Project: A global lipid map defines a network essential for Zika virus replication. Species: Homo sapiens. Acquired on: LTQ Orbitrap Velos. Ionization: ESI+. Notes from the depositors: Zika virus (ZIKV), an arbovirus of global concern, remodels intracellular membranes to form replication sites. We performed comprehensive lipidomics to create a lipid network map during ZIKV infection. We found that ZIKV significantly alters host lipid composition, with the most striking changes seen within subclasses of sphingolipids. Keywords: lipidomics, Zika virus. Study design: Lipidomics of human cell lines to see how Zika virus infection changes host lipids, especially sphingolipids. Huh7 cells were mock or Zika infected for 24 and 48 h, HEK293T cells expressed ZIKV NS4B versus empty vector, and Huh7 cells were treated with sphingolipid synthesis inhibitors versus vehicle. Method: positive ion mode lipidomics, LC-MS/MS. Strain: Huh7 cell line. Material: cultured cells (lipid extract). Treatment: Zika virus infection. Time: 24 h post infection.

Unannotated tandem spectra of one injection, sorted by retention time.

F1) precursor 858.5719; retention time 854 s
#m/e, rel. int.
410.0925, 125
420.0347, 51
422.2576, 301
472.1508, 95
555.1458, 184
577.7645, 127
604.2374, 137
620.2938, 73
622.5640, 113
633.5466, 74
640.2580, 1000
641.1979, 57
712.9667, 51
717.4740, 82
739.1477, 68
740.4567, 107
743.4930, 104
749.4432, 86
752.5379, 88
757.4013, 87
771.4367, 109
773.3051, 437
776.1433, 274
778.5356, 100
790.2996, 96
792.0319, 55
794.8649, 54
797.7991, 114
800.1289, 93
801.0811, 149
814.0143, 154
814.7194, 115
822.6336, 444
834.6984, 72
840.3358, 383
841.6962, 358

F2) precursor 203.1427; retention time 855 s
#m/e, rel. int.
63.0460, 34
110.9991, 103
121.0551, 187
123.1092, 48
133.0869, 270
143.1178, 604
144.1161, 66
145.1254, 223
157.1203, 91
159.1454, 399
161.1578, 1000
163.1721, 101
174.1593, 41
175.1835, 852
185.1772, 676
186.9792, 194
188.1777, 154
200.0784, 109

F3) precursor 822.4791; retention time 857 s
#m/e, rel. int.
386.1571, 121
548.3515, 86
560.2101, 38
604.2921, 977
763.9895, 31
766.4640, 1000

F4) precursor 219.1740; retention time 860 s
#m/e, rel. int.
149.1736, 36
173.1408, 37
203.1506, 1000
204.2254, 175

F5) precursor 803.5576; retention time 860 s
#m/e, rel. int.
219.1743, 1000
220.1777, 786
221.1809, 199

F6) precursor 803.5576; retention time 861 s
#m/e, rel. int.
203.1355, 66
219.1815, 1000
220.1680, 757
221.1880, 146
561.2963, 31
729.6669, 46
730.5787, 103
785.2852, 91
786.4940, 503

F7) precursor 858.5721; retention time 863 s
#m/e, rel. int.
222.1157, 316
305.9500, 254
357.1167, 177
422.2731, 443
510.6539, 167
639.1066, 185
640.3986, 497
643.6163, 236
657.4620, 166
673.6076, 313
694.2660, 358
718.7047, 253
738.8580, 169
743.2466, 600
754.4385, 274
757.0273, 194
773.2487, 692
774.1324, 388
776.5928, 377
777.2896, 272
778.6338, 169
784.2786, 193
790.1860, 250
795.7708, 406
798.3951, 1000
800.3374, 512
802.5107, 255
803.2490, 179
814.3044, 458
815.3508, 274
822.4272, 427
823.4628, 177
828.2919, 174
835.1180, 165
840.5330, 750
841.3915, 301

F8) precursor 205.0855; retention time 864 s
#m/e, rel. int.
99.9529, 76
127.1400, 67
162.1266, 162
164.9207, 493
178.9600, 119
188.0999, 83
190.1339, 88
205.0880, 1000

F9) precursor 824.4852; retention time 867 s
#m/e, rel. int.
370.1892, 76
387.1563, 131
437.4055, 60
565.7048, 68
568.1539, 221
589.4361, 89
605.3815, 128
606.3894, 941
704.6135, 315
705.6779, 289
720.6429, 52
736.6826, 136
737.4088, 909
738.6835, 337
739.4162, 69
740.1944, 58
742.0154, 144
742.7061, 341
744.6548, 97
745.6240, 50
746.6693, 60
753.3577, 48
762.2704, 58
765.5829, 112
766.3815, 94
767.2064, 137
768.5077, 1000
780.2199, 90
782.9688, 71
786.5693, 97
796.5040, 337
802.0304, 55
803.1440, 104
804.2908, 56
806.5497, 301
807.5941, 131

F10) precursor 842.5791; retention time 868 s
#m/e, rel. int.
184.1312, 180
273.7929, 411
355.0901, 117
394.2100, 128
486.2031, 159
491.4737, 122
518.4111, 102
543.5009, 229
550.5729, 391
564.2847, 243
586.4105, 131
587.2167, 101
592.1914, 89
610.4461, 305
699.7234, 151
702.5327, 120
712.5773, 259
717.9097, 95
723.6813, 227
725.1974, 84
739.0389, 289
746.5173, 227
755.7404, 325
757.2791, 1000
758.2581, 105
759.3837, 289
760.9482, 610
780.2435, 441
781.4000, 375
782.5611, 164
784.4536, 367
786.4493, 295
798.5682, 626
799.4340, 144
812.7907, 87
824.9189, 213

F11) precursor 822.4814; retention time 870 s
#m/e, rel. int.
152.0069, 115
179.1068, 53
219.1745, 114
257.1511, 264
330.1065, 65
340.8676, 35
361.7772, 34
368.1548, 31
370.1736, 470
386.1727, 163
485.2960, 36
532.7332, 32
548.2723, 88
576.3382, 55
588.3383, 178
604.3334, 400
606.8325, 33
635.0005, 30
739.9390, 34
766.4391, 1000
794.5019, 218

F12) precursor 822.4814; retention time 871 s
#m/e, rel. int.
257.1424, 100
370.2283, 70
386.2097, 91
548.4776, 49
588.4692, 122
604.3860, 490
737.3379, 33
740.5143, 59
763.4855, 41
764.5271, 37
765.4151, 32
766.4994, 1000
794.6768, 137
804.1635, 31
805.0549, 39

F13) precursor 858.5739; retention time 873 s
#m/e, rel. int.
287.9356, 123
345.0242, 132
483.3129, 126
534.5138, 316
536.5490, 176
596.6913, 128
597.5732, 218
599.5402, 129
615.4403, 206
629.6340, 134
632.3192, 133
652.2195, 564
673.5981, 546
683.7652, 213
702.7086, 267
720.0553, 140
740.9551, 123
742.4643, 128
743.4963, 1000
751.7968, 162
772.5350, 147
773.2734, 913
774.3505, 585
776.9951, 470
795.3571, 247
796.5704, 428
798.4895, 467
799.7055, 249
800.8117, 355
801.6086, 316
814.8983, 676
816.4377, 250
828.2260, 252
840.5629, 313
841.4607, 327
856.4683, 154

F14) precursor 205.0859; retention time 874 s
#m/e, rel. int.
97.9301, 78
127.9084, 106
135.1172, 112
162.1269, 153
164.9207, 574
170.0011, 79
205.0877, 1000

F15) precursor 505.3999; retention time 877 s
#m/e, rel. int.
165.0806, 112
293.0942, 70
319.1681, 60
329.2896, 96
350.3839, 73
361.2070, 76
364.9171, 69
375.2543, 117
384.3473, 67
385.3817, 89
392.2466, 116
394.3599, 102
397.3600, 106
405.4119, 62
407.2549, 67
420.0277, 311
420.7366, 66
421.3680, 125
423.2079, 352
424.0185, 61
429.2953, 141
434.3320, 60
437.2010, 101
441.3423, 70
445.3514, 242
446.3574, 215
447.2915, 389
459.5459, 108
460.3198, 63
461.4566, 318
463.4318, 80
469.9695, 135
479.2863, 56
487.4474, 1000
488.5453, 451
497.2334, 476

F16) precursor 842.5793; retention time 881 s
#m/e, rel. int.
416.4349, 15
437.3370, 24
465.2261, 22
489.4777, 19
494.3405, 18
512.2526, 81
520.2443, 18
537.2023, 21
549.4252, 33
585.9294, 22
622.3254, 39
634.3280, 25
722.6238, 45
723.7407, 37
734.3348, 16
739.2891, 37
755.5276, 80
757.2170, 102
758.0532, 33
760.6988, 34
761.3651, 67
775.4258, 18
781.7931, 52
782.5919, 50
785.1712, 73
792.5942, 15
796.6765, 17
798.1407, 24
799.0001, 60
812.8356, 24
821.1699, 29
824.4868, 60
825.5544, 35
828.3331, 22
834.1917, 17
842.5676, 1000

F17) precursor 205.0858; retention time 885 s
#m/e, rel. int.
162.1279, 136
164.9206, 584
178.9612, 142
205.0879, 1000

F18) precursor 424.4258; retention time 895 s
#m/e, rel. int.
148.1768, 217
159.0504, 75
172.2097, 78
209.1661, 153
216.1925, 97
225.1752, 128
233.2089, 79
246.2538, 65
251.2049, 164
281.1910, 122
295.6786, 88
296.3618, 75
301.1434, 154
320.3326, 114
336.1407, 106
339.1917, 523
340.0087, 197
343.2274, 441
354.8196, 105
361.1651, 103
364.0020, 74
366.2180, 267
366.9945, 355
368.4335, 85
380.2262, 62
383.0887, 68
384.1068, 64
388.3718, 101
393.1939, 61
396.1528, 71
397.3414, 176
399.0379, 107
404.8763, 197
405.9006, 298
406.7825, 298
407.3925, 1000

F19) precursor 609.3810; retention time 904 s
#m/e, rel. int.
211.0618, 107
241.1451, 99
261.1827, 72
269.2800, 111
281.2200, 72
284.2183, 66
306.2273, 106
310.2783, 108
355.1819, 113
418.3758, 76
419.2426, 383
421.5018, 107
434.1227, 639
443.1863, 120
454.7713, 85
475.2472, 330
508.9088, 95
510.4649, 106
521.5986, 192
522.3864, 127
524.0950, 97
525.9800, 103
527.1576, 115
535.4709, 87
541.2817, 92
549.3924, 556
550.4677, 193
551.4068, 393
553.2289, 187
565.1450, 287
568.3466, 138
570.9379, 158
590.9550, 191
591.6587, 1000
592.5018, 695
601.0117, 332

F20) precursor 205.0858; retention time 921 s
#m/e, rel. int.
92.1084, 84
131.9321, 100
149.1322, 146
162.1289, 192
164.9204, 465
205.0874, 1000

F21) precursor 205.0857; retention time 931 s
#m/e, rel. int.
111.0580, 77
123.0053, 66
162.1280, 141
164.9206, 324
205.0875, 1000

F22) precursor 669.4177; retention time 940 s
#m/e, rel. int.
283.2715, 36
317.7699, 33
356.9411, 44
361.4262, 39
409.2211, 32
419.8544, 32
422.2603, 30
431.4247, 35
441.2250, 1000
467.3611, 41
571.5275, 279
584.2280, 153
587.1583, 187
587.9319, 31
601.3365, 36
609.1516, 47
611.3868, 652
625.2838, 131
627.2537, 36
641.3492, 34
650.5411, 44
651.6603, 125
652.6023, 55

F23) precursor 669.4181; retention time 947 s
#m/e, rel. int.
210.2578, 45
308.1808, 1000
309.2426, 747
311.2540, 32
361.3473, 408
362.2531, 868
365.2427, 59
441.2930, 334
528.4764, 33
571.5237, 46
587.4762, 63
611.3337, 113
651.4250, 247
669.4272, 377

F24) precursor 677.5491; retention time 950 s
#m/e, rel. int.
184.0734, 1000
185.0771, 290
186.0779, 129

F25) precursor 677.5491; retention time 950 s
#m/e, rel. int.
184.0362, 1000
185.0175, 297
186.1127, 105
659.5792, 124

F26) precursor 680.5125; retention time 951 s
#m/e, rel. int.
184.0734, 1000
185.0770, 271
186.0777, 130

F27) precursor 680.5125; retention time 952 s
#m/e, rel. int.
184.0716, 1000
185.0674, 362
186.0650, 166
662.5068, 40

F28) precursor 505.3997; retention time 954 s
#m/e, rel. int.
129.0093, 52
163.0235, 63
207.2017, 53
257.2764, 47
263.2425, 59
281.1707, 271
283.1076, 118
291.2961, 48
311.0865, 58
313.3268, 48
352.2970, 71
357.3237, 74
363.3150, 190
367.2951, 75
372.2675, 80
391.3472, 56
393.1864, 87
417.2885, 208
420.9941, 147
422.9396, 63
433.0525, 66
444.8361, 124
446.1308, 85
447.2708, 399
452.9174, 52
460.4914, 97
463.5269, 64
471.3600, 82
478.5709, 75
486.1945, 96
487.5486, 1000
488.4406, 257
489.3869, 128
490.0411, 70
496.9569, 646
505.3943, 338

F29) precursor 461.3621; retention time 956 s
#m/e, rel. int.
83.0930, 141
99.0743, 486
141.0734, 1000
148.9762, 104
155.0642, 540
167.0261, 60
287.8748, 35
289.0345, 950
303.1280, 735
307.1181, 728
321.1302, 546
443.4443, 63

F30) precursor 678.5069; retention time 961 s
#m/e, rel. int.
184.0309, 1000
185.0461, 181
661.5214, 177
662.5554, 78
